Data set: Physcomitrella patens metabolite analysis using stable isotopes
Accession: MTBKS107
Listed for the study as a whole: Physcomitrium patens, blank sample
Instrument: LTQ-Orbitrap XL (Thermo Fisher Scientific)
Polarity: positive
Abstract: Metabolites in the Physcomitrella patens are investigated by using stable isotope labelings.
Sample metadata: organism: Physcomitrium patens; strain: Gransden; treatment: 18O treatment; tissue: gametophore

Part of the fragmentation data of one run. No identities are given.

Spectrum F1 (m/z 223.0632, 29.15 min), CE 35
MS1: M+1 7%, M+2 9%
m/z 183.0563 (90)
m/z 207.2088 (76)
m/z 208.1019 (999)
m/z 209.1740 (11)
m/z 210.0950 (91)

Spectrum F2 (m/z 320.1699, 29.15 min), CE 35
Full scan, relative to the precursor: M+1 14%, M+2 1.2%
m/z 130.1537 (12)
m/z 148.1028 (23)
m/z 212.1485 (12)
m/z 230.0906 (112)
m/z 248.1858 (12)
m/z 264.1230 (999)
m/z 274.0933 (11)
m/z 279.0002 (640)
m/z 280.0901 (42)
m/z 284.2127 (14)
m/z 296.9519 (165)
m/z 297.9663 (14)
m/z 302.3659 (22)
m/z 305.2902 (12)

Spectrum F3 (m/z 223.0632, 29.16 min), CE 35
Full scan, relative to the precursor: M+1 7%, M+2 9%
m/z 183.1524 (11)
m/z 184.0614 (27)
m/z 207.1740 (20)
m/z 209.0421 (999)
m/z 211.0960 (100)

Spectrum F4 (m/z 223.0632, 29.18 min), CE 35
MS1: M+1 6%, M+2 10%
m/z 183.0634 (14)
m/z 207.0580 (999)
m/z 208.1191 (200)
m/z 209.1064 (87)
m/z 209.9908 (16)

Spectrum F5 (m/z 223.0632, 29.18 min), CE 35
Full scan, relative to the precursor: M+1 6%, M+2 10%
m/z 182.9336 (88)
m/z 207.2520 (83)
m/z 208.0907 (999)
m/z 209.1064 (13)
m/z 210.0229 (97)

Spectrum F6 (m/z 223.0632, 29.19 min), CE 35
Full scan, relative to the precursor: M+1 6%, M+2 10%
m/z 184.0815 (28)
m/z 207.0727 (25)
m/z 209.0721 (999)
m/z 211.1344 (90)

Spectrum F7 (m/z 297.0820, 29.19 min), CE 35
m/z 256.0204 (11)
m/z 279.1654 (31)
m/z 281.0821 (999)

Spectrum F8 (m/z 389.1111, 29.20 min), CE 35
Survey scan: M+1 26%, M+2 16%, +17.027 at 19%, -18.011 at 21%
m/z 149.0711 (123)
m/z 166.8848 (55)
m/z 223.1017 (36)
m/z 255.2102 (22)
m/z 281.0448 (31)
m/z 296.9410 (999)
m/z 326.0917 (21)
m/z 343.0014 (29)
m/z 347.8732 (34)
m/z 353.0666 (45)
m/z 361.2379 (21)
m/z 370.4385 (48)
m/z 371.1166 (216)
m/z 372.2639 (36)

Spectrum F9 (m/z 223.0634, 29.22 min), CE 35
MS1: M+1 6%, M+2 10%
m/z 182.9631 (16)
m/z 207.0478 (999)
m/z 208.1167 (194)
m/z 209.0861 (95)
m/z 210.0632 (17)

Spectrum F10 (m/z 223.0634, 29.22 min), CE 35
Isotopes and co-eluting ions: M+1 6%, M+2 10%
m/z 182.9574 (88)
m/z 207.0083 (68)
m/z 208.1083 (999)
m/z 209.2325 (17)
m/z 210.0098 (96)

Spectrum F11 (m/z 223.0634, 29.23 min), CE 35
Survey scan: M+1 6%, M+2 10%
m/z 183.0227 (11)
m/z 184.0224 (32)
m/z 207.0959 (19)
m/z 209.0483 (999)
m/z 211.1074 (86)

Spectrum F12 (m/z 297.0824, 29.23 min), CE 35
m/z 279.2198 (34)
m/z 281.0945 (999)
